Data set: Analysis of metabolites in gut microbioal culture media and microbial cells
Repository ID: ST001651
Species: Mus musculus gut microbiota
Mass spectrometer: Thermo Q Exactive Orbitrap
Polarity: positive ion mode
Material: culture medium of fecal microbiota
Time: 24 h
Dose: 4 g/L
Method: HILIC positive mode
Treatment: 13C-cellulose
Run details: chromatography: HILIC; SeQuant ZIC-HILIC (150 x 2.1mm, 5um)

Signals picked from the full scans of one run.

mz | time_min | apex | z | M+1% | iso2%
398.2023 | 6.51 | 4.7e5 | - | - | -
217.1542 | 6.51 | 4.7e5 | - | - | -
102.0917 | 6.51 | 4.5e5 | - | - | -
112.0508 | 6.53 | 2.8e6 | - | - | -
240.1337 | 6.53 | 1.6e6 | - | - | -
301.1499 | 6.53 | 9.0e5 | - | - | -
249.1090 | 6.53 | 8.7e5 | - | - | -
341.1812 | 6.53 | 7.6e5 | - | - | -
187.0534 | 6.53 | 5.4e5 | - | - | -
272.1235 | 6.53 | 5.2e5 | - | - | -
367.1161 | 6.53 | 5.0e5 | - | - | -
244.0923 | 6.56 | 1.4e6 | - | - | -
214.0818 | 6.56 | 5.8e5 | - | - | -
302.0176 | 6.56 | 5.6e5 | - | - | -
559.2706 | 6.56 | 5.1e5 | - | - | -
226.0818 | 6.58 | 5.1e6 | 1 | 13 | -
248.1236 | 6.58 | 6.7e5 | - | - | -
174.1123 | 6.58 | 5.8e5 | - | - | -
445.2277 | 6.58 | 5.0e5 | - | - | -
318.1650 | 6.58 | 4.8e5 | - | - | -
259.1284 | 6.60 | 4.2e6 | 1 | 12 | -
74.0243 | 6.60 | 3.6e6 | - | - | -
237.0865 | 6.60 | 1.9e6 | - | - | -
277.1387 | 6.60 | 1.6e6 | - | - | -
200.1026 | 6.60 | 9.8e5 | - | - | -
257.1062 | 6.60 | 8.0e5 | - | - | -
454.2649 | 6.60 | 7.5e5 | - | - | -
390.1974 | 6.60 | 6.9e5 | - | - | -
286.1390 | 6.60 | 5.5e5 | - | - | -
205.1006 | 6.63 | 8.2e5 | - | - | -
360.1867 | 6.63 | 6.5e5 | - | - | -
375.2049 | 6.63 | 5.3e5 | - | - | -
265.0901 | 6.65 | 8.7e5 | - | - | -
72.0741 | 6.65 | 4.9e5 | - | - | -
185.0554 | 6.68 | 4.0e6 | - | - | -
319.1604 | 6.68 | 1.4e6 | - | - | -
273.1550 | 6.68 | 1.1e6 | - | - | -
175.0711 | 6.68 | 8.2e5 | - | - | -
184.1078 | 6.70 | 3.0e6 | - | - | -
397.1837 | 6.70 | 1.2e6 | - | - | -
252.0950 | 6.70 | 7.7e5 | - | - | -
228.1339 | 6.70 | 5.8e5 | - | - | -
472.2136 | 6.70 | 5.3e5 | - | - | -
277.0846 | 6.70 | 5.1e5 | - | - | -
118.0803 | 6.72 | 4.7e6 | - | - | -
257.1602 | 6.72 | 2.0e6 | - | - | -
250.1392 | 6.72 | 1.8e6 | - | - | -
193.1697 | 6.72 | 1.4e6 | - | - | -
121.0941 | 6.72 | 5.7e5 | - | - | -
228.0717 | 6.72 | 5.4e5 | - | - | -
231.1104 | 6.72 | 5.4e5 | - | - | -
289.9636 | 6.75 | 5.4e6 | - | - | -
90.0554 | 6.75 | 2.8e6 | - | - | -
159.1127 | 6.75 | 1.6e6 | - | - | -
118.0706 | 6.75 | 1.2e6 | - | - | -
324.1295 | 6.75 | 6.8e5 | - | - | -
228.0321 | 6.75 | 6.1e5 | - | - | -
118.0506 | 6.77 | 2.1e6 | - | - | -
70.0658 | 6.77 | 1.7e6 | - | - | -
327.0130 | 6.77 | 1.0e6 | - | - | -
87.1003 | 6.77 | 9.0e5 | - | - | -
131.0814 | 6.77 | 5.1e5 | - | - | -
395.1773 | 6.79 | 2.8e6 | 1 | 13 | -
291.9595 | 6.79 | 1.1e6 | - | - | -
96.0812 | 6.79 | 1.1e6 | - | - | -
372.1869 | 6.82 | 3.3e6 | - | - | -
136.0755 | 6.82 | 2.7e6 | - | - | -
172.1330 | 6.82 | 2.4e6 | - | - | -
343.1967 | 6.82 | 1.3e6 | - | - | -
295.1281 | 6.82 | 9.2e5 | - | - | -
408.1628 | 6.82 | 7.3e5 | - | - | -
209.0553 | 6.84 | 2.2e6 | - | - | -
124.1002 | 6.84 | 9.6e5 | - | - | -
355.1968 | 6.84 | 8.2e5 | - | - | -
331.2081 | 6.84 | 7.8e5 | - | - | -
84.0813 | 6.87 | 3.7e6 | - | - | -
152.0565 | 6.87 | 2.4e6 | 1 | 12 | -
118.0787 | 6.87 | 2.2e6 | - | - | -
118.0957 | 6.87 | 2.0e6 | - | - | -
291.0842 | 6.87 | 1.5e6 | - | - | -
72.0860 | 6.87 | 1.1e6 | - | - | -
518.4189 | 6.87 | 7.6e5 | - | - | -
293.0796 | 6.87 | 7.3e5 | - | - | -
203.1023 | 6.89 | 1.3e6 | - | - | -
564.4245 | 6.89 | 1.2e6 | - | - | -
254.0510 | 6.89 | 1.0e6 | - | - | -
198.1235 | 6.89 | 8.9e5 | - | - | -
184.0602 | 6.89 | 7.1e5 | - | - | -
148.0755 | 6.89 | 6.6e5 | - | - | -
373.1901 | 6.89 | 5.8e5 | - | - | -
284.1347 | 6.89 | 5.8e5 | - | - | -
720.3657 | 6.91 | 4.6e6 | 1 | 37 | -
256.0576 | 6.91 | 8.3e5 | - | - | -
72.0886 | 6.91 | 8.0e5 | - | - | -
224.1277 | 6.91 | 7.0e5 | - | - | -
80.0501 | 6.91 | 5.8e5 | - | - | -
118.0527 | 6.94 | 4.4e6 | - | - | -
267.0583 | 6.94 | 6.7e5 | - | - | -
72.0877 | 6.94 | 5.5e5 | - | - | -
348.1754 | 6.94 | 5.1e5 | - | - | -
226.1181 | 6.94 | 5.0e5 | - | - | -
124.0870 | 6.94 | 4.6e5 | - | - | -
195.0762 | 6.96 | 4.2e6 | 1 | 11 | -
286.1140 | 6.96 | 2.4e6 | - | - | -
168.0653 | 6.96 | 1.1e6 | - | - | -
734.3327 | 6.96 | 5.2e5 | - | - | -
205.1004 | 6.96 | 5.1e5 | - | - | -
172.1078 | 6.96 | 4.8e5 | - | - | -
392.1477 | 6.96 | 4.5e5 | - | - | -
132.0654 | 6.98 | 3.1e6 | - | - | -
148.0425 | 6.98 | 2.3e6 | - | - | -
245.0764 | 6.98 | 1.5e6 | - | - | -
86.0606 | 6.98 | 1.1e6 | - | - | -
356.2171 | 6.98 | 5.0e5 | - | - | -
264.1073 | 6.98 | 4.7e5 | - | - | -
417.2443 | 7.01 | 9.0e5 | 1 | 27 | -
118.0534 | 7.01 | 7.0e5 | - | - | -
240.1087 | 7.01 | 7.0e5 | - | - | -
275.0690 | 7.03 | 5.7e5 | - | - | -
415.2253 | 7.03 | 4.5e5 | - | - | -
167.0894 | 7.06 | 1.4e6 | - | - | -
121.0842 | 7.06 | 8.4e5 | - | - | -
186.1487 | 7.06 | 7.6e5 | - | - | -
336.2273 | 7.06 | 6.7e5 | - | - | -
245.1324 | 7.06 | 4.7e5 | - | - | -
502.2493 | 7.08 | 1.1e6 | 1 | 26 | -
247.1840 | 7.08 | 9.6e5 | - | - | -
181.0969 | 7.08 | 8.4e5 | - | - | -
231.0907 | 7.08 | 5.2e5 | - | - | -
630.3232 | 7.10 | 4.3e6 | - | - | -
119.0835 | 7.10 | 1.3e6 | - | - | -
303.9793 | 7.10 | 9.3e5 | - | - | -
131.0815 | 7.10 | 8.6e5 | - | - | -
201.1595 | 7.10 | 6.3e5 | - | - | -
194.1174 | 7.10 | 5.7e5 | - | - | -
361.2436 | 7.10 | 5.5e5 | - | - | -
143.0814 | 7.13 | 3.0e6 | - | - | -
174.1235 | 7.13 | 1.2e6 | - | - | -
116.0658 | 7.13 | 1.1e6 | - | - | -
205.1180 | 7.13 | 1.0e6 | - | - | -
145.0607 | 7.13 | 9.6e5 | - | - | -
117.0677 | 7.13 | 7.4e5 | - | - | -
116.0647 | 7.13 | 4.8e5 | - | - | -
229.0927 | 7.15 | 1.9e6 | 1 | 16 | -
228.1340 | 7.15 | 6.1e5 | - | - | -
212.0664 | 7.15 | 5.4e5 | - | - | -
116.0751 | 7.17 | 1.5e6 | - | - | -
631.3261 | 7.17 | 1.4e6 | 1 | 25 | -
289.0846 | 7.17 | 7.4e5 | - | - | -
114.0552 | 7.17 | 7.4e5 | - | - | -
116.0674 | 7.20 | 1.5e6 | - | - | -
116.1038 | 7.20 | 6.5e5 | - | - | -
378.1321 | 7.25 | 3.8e6 | 1 | 16 | -
120.0840 | 7.25 | 6.4e5 | - | - | -
188.0915 | 7.27 | 1.7e6 | - | - | -
296.0984 | 7.27 | 1.5e6 | - | - | -
229.1292 | 7.27 | 1.0e6 | - | - | -
196.0830 | 7.27 | 8.1e5 | - | - | -
147.0762 | 7.27 | 8.1e5 | - | - | -
127.1230 | 7.27 | 5.8e5 | - | - | -
231.1336 | 7.27 | 4.8e5 | - | - | -
399.0704 | 7.29 | 1.4e6 | 1 | 18 | -
280.1385 | 7.29 | 9.4e5 | - | - | -
116.0742 | 7.29 | 9.3e5 | - | - | -
327.1576 | 7.29 | 8.2e5 | 1 | 27 | -
168.1129 | 7.29 | 5.3e5 | - | - | -
164.0453 | 7.29 | 4.8e5 | - | - | -
352.1338 | 7.29 | 4.7e5 | - | - | -
189.0868 | 7.32 | 2.0e6 | - | - | -
143.0451 | 7.32 | 6.6e5 | - | - | -
158.0844 | 7.32 | 5.9e5 | - | - | -
152.0705 | 7.32 | 5.3e5 | - | - | -
123.0441 | 7.34 | 4.2e6 | - | - | -
178.0167 | 7.34 | 2.2e6 | - | - | -
165.1134 | 7.34 | 2.1e6 | - | - | -
163.1067 | 7.34 | 1.9e6 | - | - | -
253.1290 | 7.34 | 1.0e6 | - | - | -
142.0863 | 7.34 | 6.3e5 | - | - | -
113.0348 | 7.34 | 5.1e5 | - | - | -
717.2856 | 7.36 | 2.4e6 | 1 | 35 | 11
148.0426 | 7.36 | 2.2e6 | - | - | -
166.1168 | 7.36 | 1.9e6 | - | - | -
268.0633 | 7.36 | 1.8e6 | 1 | 11 | -
428.2495 | 7.36 | 1.1e6 | - | - | -
157.0971 | 7.36 | 1.0e6 | - | - | -
152.0566 | 7.36 | 9.0e5 | - | - | -
267.0464 | 7.36 | 8.2e5 | - | - | -
201.0868 | 7.36 | 8.2e5 | - | - | -
164.1101 | 7.36 | 7.2e5 | - | - | -
266.0686 | 7.36 | 7.1e5 | - | - | -
307.1815 | 7.36 | 7.0e5 | 2 | 43 | -
284.0984 | 7.36 | 6.3e5 | - | - | -
126.0914 | 7.36 | 6.0e5 | - | - | -
386.7076 | 7.36 | 5.7e5 | - | - | -
263.0546 | 7.36 | 5.5e5 | - | - | -
271.0919 | 7.36 | 5.0e5 | - | - | -
711.0677 | 7.36 | 4.7e5 | - | - | -
281.9918 | 7.36 | 4.5e5 | - | - | -
128.0981 | 7.36 | 4.5e5 | - | - | -
318.1289 | 7.39 | 1.3e6 | - | - | -
239.1386 | 7.39 | 9.4e5 | - | - | -
190.1436 | 7.39 | 8.6e5 | - | - | -
260.0075 | 7.39 | 8.3e5 | - | - | -
165.0647 | 7.39 | 7.1e5 | - | - | -
274.1755 | 7.39 | 7.0e5 | - | - | -
188.0486 | 7.39 | 6.3e5 | - | - | -
315.1445 | 7.39 | 4.9e5 | - | - | -
158.0816 | 7.39 | 4.8e5 | - | - | -
107.0493 | 7.41 | 1.0e6 | - | - | -
250.0933 | 7.41 | 1.0e6 | - | - | -
280.1289 | 7.41 | 7.3e5 | - | - | -
158.0979 | 7.41 | 7.2e5 | - | - | -
160.0425 | 7.44 | 2.4e6 | - | - | -
183.0775 | 7.44 | 1.3e6 | - | - | -
111.0919 | 7.44 | 6.2e5 | - | - | -
164.0860 | 7.44 | 5.1e5 | - | - | -
196.1467 | 7.44 | 4.7e5 | - | - | -
134.0811 | 7.46 | 5.2e6 | - | - | -
189.0691 | 7.46 | 2.2e6 | - | - | -
159.0894 | 7.46 | 2.0e6 | - | - | -
156.0768 | 7.46 | 9.4e5 | - | - | -
112.0872 | 7.46 | 9.1e5 | - | - | -
290.1705 | 7.46 | 8.3e5 | - | - | -
483.2551 | 7.46 | 6.2e5 | - | - | -
199.0712 | 7.46 | 6.0e5 | - | - | -
166.0501 | 7.46 | 5.3e5 | - | - | -
360.6866 | 7.48 | 2.5e6 | 2 | 38 | -
213.1229 | 7.48 | 1.6e6 | - | - | -
589.2815 | 7.48 | 1.6e6 | 1 | 14 | -
720.3653 | 7.48 | 1.3e6 | 1 | 49 | -
165.0462 | 7.48 | 1.2e6 | - | - | -
135.0678 | 7.48 | 1.2e6 | - | - | -
136.0701 | 7.48 | 1.1e6 | - | - | -
300.1660 | 7.48 | 9.7e5 | - | - | -
254.1494 | 7.48 | 9.5e5 | - | - | -
357.2125 | 7.48 | 8.5e5 | - | - | -
248.1511 | 7.48 | 7.5e5 | - | - | -
219.0796 | 7.48 | 7.1e5 | - | - | -
150.0549 | 7.48 | 7.0e5 | - | - | -
341.1814 | 7.48 | 5.1e5 | - | - | -
168.0145 | 7.48 | 4.6e5 | - | - | -
526.2611 | 7.51 | 3.0e6 | 1 | 29 | -
211.1074 | 7.51 | 1.9e6 | - | - | -
250.1013 | 7.51 | 1.6e6 | - | - | -
298.1141 | 7.51 | 8.6e5 | - | - | -
256.2015 | 7.51 | 6.7e5 | - | - | -
217.1179 | 7.51 | 5.0e5 | - | - | -
118.1229 | 7.51 | 4.8e5 | - | - | -
292.1772 | 7.51 | 4.7e5 | - | - | -
385.2185 | 7.53 | 1.3e6 | - | - | -
70.0659 | 7.53 | 1.0e6 | - | - | -
182.0540 | 7.53 | 7.4e5 | - | - | -
272.1600 | 7.53 | 7.3e5 | - | - | -
179.1542 | 7.53 | 7.3e5 | - | - | -
148.1717 | 7.53 | 6.0e5 | - | - | -
182.1075 | 7.53 | 5.3e5 | - | - | -
76.0949 | 7.55 | 3.9e6 | - | - | -
91.0548 | 7.55 | 1.9e6 | - | - | -
248.0948 | 7.55 | 1.7e6 | 1 | 13 | -
263.6342 | 7.55 | 1.6e6 | - | - | -
64.7021 | 7.55 | 1.4e6 | - | - | -
246.1443 | 7.55 | 1.2e6 | - | - | -
387.1866 | 7.55 | 1.1e6 | - | - | -
540.1967 | 7.55 | 7.4e5 | - | - | -
489.3018 | 7.55 | 6.8e5 | - | - | -
215.0811 | 7.55 | 6.6e5 | - | - | -
344.2368 | 7.55 | 6.2e5 | - | - | -
165.1102 | 7.55 | 5.6e5 | - | - | -
249.1368 | 7.58 | 3.7e6 | - | - | -
246.1266 | 7.58 | 3.1e6 | - | - | -
134.0600 | 7.58 | 1.9e6 | - | - | -
165.0618 | 7.58 | 1.8e6 | - | - | -
247.1286 | 7.58 | 1.8e6 | - | - | -
137.0596 | 7.58 | 1.8e6 | - | - | -
182.0678 | 7.58 | 1.7e6 | - | - | -
90.1112 | 7.58 | 1.4e6 | - | - | -
286.1068 | 7.58 | 1.3e6 | - | - | -
304.1497 | 7.58 | 1.2e6 | - | - | -
136.0810 | 7.58 | 1.1e6 | - | - | -
559.2711 | 7.58 | 8.9e5 | - | - | -
182.0973 | 7.58 | 8.6e5 | - | - | -
317.2178 | 7.58 | 7.8e5 | - | - | -
77.0385 | 7.58 | 6.5e5 | - | - | -
121.0649 | 7.60 | 5.2e6 | - | - | -
361.1387 | 7.60 | 2.9e6 | 1 | 25 | -
331.1605 | 7.60 | 2.0e6 | - | - | -
255.1448 | 7.60 | 1.9e6 | - | - | -
299.0182 | 7.60 | 1.6e6 | - | - | -
232.1651 | 7.60 | 1.5e6 | - | - | -
167.0896 | 7.60 | 1.3e6 | - | - | -
241.1291 | 7.60 | 1.2e6 | - | - | -
248.1333 | 7.60 | 1.0e6 | - | - | -
272.1234 | 7.60 | 9.8e5 | - | - | -
545.2340 | 7.60 | 8.4e5 | - | - | -
359.1231 | 7.60 | 6.9e5 | - | - | -
212.1027 | 7.60 | 6.6e5 | - | - | -
302.1819 | 7.60 | 4.9e5 | - | - | -
343.2333 | 7.63 | 2.6e6 | - | - | -
107.0493 | 7.63 | 2.5e6 | - | - | -
223.1074 | 7.63 | 1.7e6 | - | - | -
144.1024 | 7.63 | 1.6e6 | - | - | -
189.1043 | 7.63 | 1.5e6 | - | - | -
162.1124 | 7.63 | 1.5e6 | - | - | -
70.0658 | 7.63 | 1.0e6 | - | - | -
291.6655 | 7.63 | 9.6e5 | - | - | -
173.0814 | 7.63 | 9.4e5 | - | - | -
465.1972 | 7.63 | 9.4e5 | - | - | -
109.0651 | 7.63 | 8.4e5 | - | - | -
77.0385 | 7.63 | 8.2e5 | - | - | -
187.0976 | 7.63 | 7.0e5 | - | - | -
164.0706 | 7.63 | 6.2e5 | - | - | -
191.1110 | 7.65 | 4.5e6 | - | - | -
183.0779 | 7.65 | 4.4e6 | - | - | -
118.0653 | 7.65 | 4.0e6 | - | - | -
171.1126 | 7.65 | 2.9e6 | - | - | -
183.0949 | 7.65 | 2.8e6 | - | - | -
174.0848 | 7.65 | 1.1e6 | - | - | -
137.0729 | 7.65 | 9.2e5 | - | - | -
420.2118 | 7.65 | 6.9e5 | - | - | -
135.0845 | 7.65 | 6.2e5 | - | - | -
398.2025 | 7.67 | 1.8e6 | - | - | -
182.0942 | 7.67 | 1.5e6 | - | - | -
182.0654 | 7.67 | 1.3e6 | - | - | -
148.0392 | 7.67 | 1.0e6 | - | - | -
136.0713 | 7.67 | 9.8e5 | - | - | -
195.0479 | 7.67 | 8.0e5 | - | - | -
165.0658 | 7.67 | 7.9e5 | - | - | -
120.0563 | 7.67 | 7.6e5 | - | - | -
628.4189 | 7.67 | 7.4e5 | - | - | -
182.0631 | 7.67 | 7.1e5 | - | - | -
164.9974 | 7.67 | 7.0e5 | - | - | -
856.4362 | 7.67 | 6.8e5 | - | - | -
186.0943 | 7.67 | 5.3e5 | - | - | -
122.0683 | 7.67 | 5.1e5 | - | - | -
182.0703 | 7.70 | 3.1e6 | - | - | -
231.0907 | 7.70 | 2.8e6 | - | - | -
310.1754 | 7.70 | 1.8e6 | - | - | -
95.0496 | 7.70 | 1.6e6 | - | - | -
165.0480 | 7.70 | 1.6e6 | - | - | -
115.0868 | 7.70 | 1.5e6 | - | - | -
367.1162 | 7.70 | 1.5e6 | - | - | -
257.1240 | 7.70 | 1.3e6 | - | - | -
204.0630 | 7.70 | 1.1e6 | - | - | -
188.1012 | 7.70 | 1.1e6 | - | - | -
138.0823 | 7.70 | 7.0e5 | - | - | -
276.0644 | 7.70 | 6.8e5 | - | - | -
109.0763 | 7.70 | 6.6e5 | - | - | -
445.2283 | 7.70 | 6.5e5 | - | - | -
604.3051 | 7.70 | 5.9e5 | - | - | -
260.1964 | 7.70 | 5.1e5 | - | - | -
124.0475 | 7.72 | 5.2e6 | - | - | -
182.1458 | 7.72 | 2.7e6 | - | - | -
303.2019 | 7.72 | 2.5e6 | - | - | -
364.1579 | 7.72 | 1.8e6 | - | - | -
344.1809 | 7.72 | 1.6e6 | - | - | -
240.1339 | 7.72 | 1.2e6 | - | - | -
234.1082 | 7.72 | 1.1e6 | - | - | -
225.1230 | 7.72 | 9.5e5 | - | - | -
419.2022 | 7.72 | 8.8e5 | - | - | -
289.1389 | 7.72 | 7.1e5 | - | - | -
398.0501 | 7.72 | 6.9e5 | - | - | -
85.0653 | 7.72 | 6.4e5 | - | - | -
314.1446 | 7.72 | 5.2e5 | - | - | -
389.2023 | 7.72 | 5.1e5 | - | - | -
434.0610 | 7.72 | 4.7e5 | - | - | -
490.2629 | 7.75 | 2.2e6 | 2 | 44 | -
508.0864 | 7.75 | 1.6e6 | - | - | -
212.0664 | 7.75 | 1.5e6 | - | - | -
215.1022 | 7.75 | 1.1e6 | - | - | -
410.1661 | 7.75 | 7.1e5 | - | - | -
181.0733 | 7.75 | 5.3e5 | - | - | -
136.0874 | 7.75 | 5.2e5 | - | - | -
372.1869 | 7.75 | 5.0e5 | - | - | -
229.0927 | 7.77 | 4.4e6 | 1 | 14 | -
183.0951 | 7.77 | 3.0e6 | - | - | -
194.0844 | 7.77 | 3.0e6 | - | - | -
154.0974 | 7.77 | 2.3e6 | - | - | -
93.1212 | 7.77 | 2.3e6 | - | - | -
209.0919 | 7.77 | 1.9e6 | - | - | -
102.0917 | 7.77 | 1.8e6 | - | - | -
412.1163 | 7.77 | 1.7e6 | - | - | -
214.0819 | 7.77 | 1.4e6 | - | - | -
207.0972 | 7.77 | 1.1e6 | - | - | -
290.1340 | 7.77 | 1.0e6 | - | - | -
254.1017 | 7.77 | 1.0e6 | - | - | -
182.1011 | 7.77 | 9.3e5 | - | - | -
277.1388 | 7.77 | 8.7e5 | - | - | -
196.0603 | 7.77 | 8.3e5 | - | - | -
253.0928 | 7.77 | 7.7e5 | - | - | -
190.0711 | 7.77 | 6.9e5 | - | - | -
405.1426 | 7.77 | 6.2e5 | - | - | -
225.0866 | 7.77 | 5.1e5 | - | - | -
245.1493 | 7.77 | 5.0e5 | - | - | -
180.0768 | 7.77 | 4.8e5 | - | - | -
137.0814 | 7.77 | 4.6e5 | - | - | -
191.1024 | 7.79 | 2.4e6 | - | - | -
314.1339 | 7.79 | 2.2e6 | 1 | 17 | -
248.1234 | 7.79 | 1.6e6 | - | - | -
161.0919 | 7.79 | 1.3e6 | - | - | -
91.0548 | 7.79 | 1.3e6 | - | - | -
